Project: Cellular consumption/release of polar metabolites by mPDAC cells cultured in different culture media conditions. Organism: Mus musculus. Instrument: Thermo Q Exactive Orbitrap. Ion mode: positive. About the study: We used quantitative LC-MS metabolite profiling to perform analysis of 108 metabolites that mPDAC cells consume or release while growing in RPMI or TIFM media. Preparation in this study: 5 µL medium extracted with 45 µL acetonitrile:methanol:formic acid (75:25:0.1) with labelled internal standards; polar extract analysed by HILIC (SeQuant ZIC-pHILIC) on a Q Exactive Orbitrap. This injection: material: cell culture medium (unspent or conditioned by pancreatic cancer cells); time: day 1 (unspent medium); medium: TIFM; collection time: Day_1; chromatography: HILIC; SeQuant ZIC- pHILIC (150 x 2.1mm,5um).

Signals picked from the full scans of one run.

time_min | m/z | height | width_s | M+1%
7.44 | 139.051 | 3.2e7 | 8 | 6
7.46 | 190.108 | 5.6e6 | 38 | -
7.52 | 163.081 | 2.7e6 | 11 | -
7.58 | 265.159 | 6.0e6 | 12 | -
7.58 | 263.153 | 1.2e6 | 12 | -
7.58 | 261.091 | 1.2e6 | 12 | 11
7.60 | 72.081 | 4.9e6 | 5 | 6
7.62 | 130.087 | 4.6e7 | 8 | 6
7.64 | 136.107 | 1.6e6 | 13 | -
7.66 | 171.113 | 7.6e6 | 166 | 9
7.66 | 118.082 | 1.1e6 | 12 | -
7.70 | 118.087 | 1.6e8 | 13 | 0
7.70 | 119.090 | 8.9e6 | 13 | 2
7.70 | 72.081 | 6.8e6 | 11 | -
7.70 | 123.103 | 5.2e6 | 12 | -
7.70 | 251.119 | 5.1e6 | 10 | -
7.70 | 159.113 | 2.9e6 | 13 | 9
7.82 | 121.088 | 1.4e7 | 4 | -
7.84 | 117.074 | 2.7e6 | 4 | -
7.86 | 70.065 | 1.9e6 | 4 | -
7.94 | 183.116 | 9.4e6 | 13 | -
7.94 | 116.065 | 1.1e6 | 7 | -
8.00 | 116.071 | 5.7e8 | 7 | 0
8.02 | 121.088 | 3.1e8 | 14 | 0
8.02 | 117.074 | 3.4e7 | 14 | 2
8.02 | 70.065 | 1.2e7 | 9 | 4
8.02 | 120.084 | 9.7e6 | 12 | -
8.02 | 74.079 | 4.8e6 | 12 | -
8.02 | 157.098 | 4.5e6 | 15 | 9
8.02 | 231.135 | 4.3e6 | 9 | 12
8.02 | 236.151 | 4.1e6 | 9 | 8
8.04 | 116.071 | 6.0e8 | 14 | 0
8.04 | 198.090 | 1.1e6 | 12 | -
8.06 | 122.081 | 7.7e6 | 18 | 4
8.06 | 327.159 | 1.5e6 | 12 | 16
8.10 | 189.124 | 5.7e6 | 13 | 8
8.10 | 438.228 | 1.5e6 | 9 | -
8.12 | 197.151 | 1.5e6 | 13 | -
8.16 | 105.043 | 2.9e6 | 18 | -
8.16 | 158.093 | 1.9e6 | 13 | -
8.16 | 509.222 | 1.4e6 | 8 | -
8.16 | 361.120 | 1.2e6 | 11 | -
8.18 | 345.146 | 2.3e7 | 12 | -
8.18 | 340.191 | 9.1e6 | 12 | -
8.18 | 344.151 | 5.0e6 | 12 | -
8.18 | 234.078 | 4.3e6 | 18 | -
8.18 | 323.164 | 2.7e6 | 12 | -
8.18 | 339.195 | 2.0e6 | 12 | -
8.18 | 510.218 | 2.0e6 | 11 | -
8.18 | 155.093 | 1.4e6 | 20 | -
8.18 | 194.085 | 1.4e6 | 33 | 11
8.18 | 504.239 | 1.1e6 | 9 | 10
8.20 | 180.075 | 3.6e7 | 14 | -
8.20 | 221.102 | 2.0e6 | 14 | -
8.20 | 279.094 | 1.7e6 | 19 | -
8.22 | 182.082 | 4.1e7 | 15 | 9
8.22 | 212.096 | 3.4e7 | 51 | 7
8.22 | 136.076 | 4.3e6 | 13 | 8
8.22 | 179.072 | 1.1e6 | 14 | -
8.22 | 175.120 | 1.1e6 | 13 | -
8.24 | 165.055 | 4.3e6 | 13 | 8
8.26 | 284.049 | 1.9e6 | 21 | -
8.40 | 162.101 | 1.0e6 | 13 | -
8.42 | 162.102 | 1.5e6 | 12 | -
8.44 | 162.098 | 1.3e6 | 15 | -
8.46 | 163.110 | 3.9e6 | 12 | -
8.46 | 194.118 | 1.6e6 | 160 | -
8.48 | 162.113 | 1.1e9 | 12 | 8
8.50 | 81.045 | 1.2e6 | 106 | -
8.53 | 162.093 | 1.8e6 | 12 | -
8.53 | 162.131 | 1.5e6 | 12 | -
8.57 | 144.102 | 6.5e6 | 12 | 8
8.61 | 104.071 | 1.9e7 | 35 | -
8.63 | 385.130 | 1.5e6 | 13 | -
8.63 | 399.177 | 1.3e6 | 13 | -
8.65 | 106.087 | 1.9e6 | 7 | -
8.67 | 171.070 | 2.0e7 | 12 | -
8.67 | 108.084 | 1.8e6 | 6 | -
8.69 | 166.054 | 9.8e6 | 13 | 5
8.71 | 154.044 | 1.0e6 | 12 | -
8.73 | 118.087 | 8.2e6 | 52 | -
8.77 | 106.087 | 2.5e6 | 12 | 5
8.81 | 235.121 | 1.7e6 | 12 | -
8.83 | 104.071 | 1.7e7 | 10 | -
8.91 | 90.055 | 2.3e6 | 5 | -
8.99 | 90.055 | 3.8e6 | 8 | 3
9.03 | 258.111 | 4.0e6 | 13 | 8
9.11 | 713.068 | 1.5e6 | 13 | 11
9.11 | 711.071 | 1.2e6 | 13 | 12
9.13 | 124.071 | 1.8e6 | 7 | -
9.23 | 180.108 | 2.9e6 | 17 | -
9.23 | 302.072 | 1.0e6 | 13 | -
9.25 | 148.118 | 2.3e7 | 12 | -
9.25 | 137.083 | 1.8e7 | 8 | -
9.25 | 130.108 | 4.2e6 | 9 | -
9.27 | 203.053 | 1.5e6 | 9 | 7
9.29 | 190.108 | 2.9e6 | 13 | -
9.31 | 104.071 | 9.2e6 | 13 | 4
9.33 | 120.066 | 9.5e7 | 9 | 4
9.33 | 124.079 | 6.1e6 | 9 | -
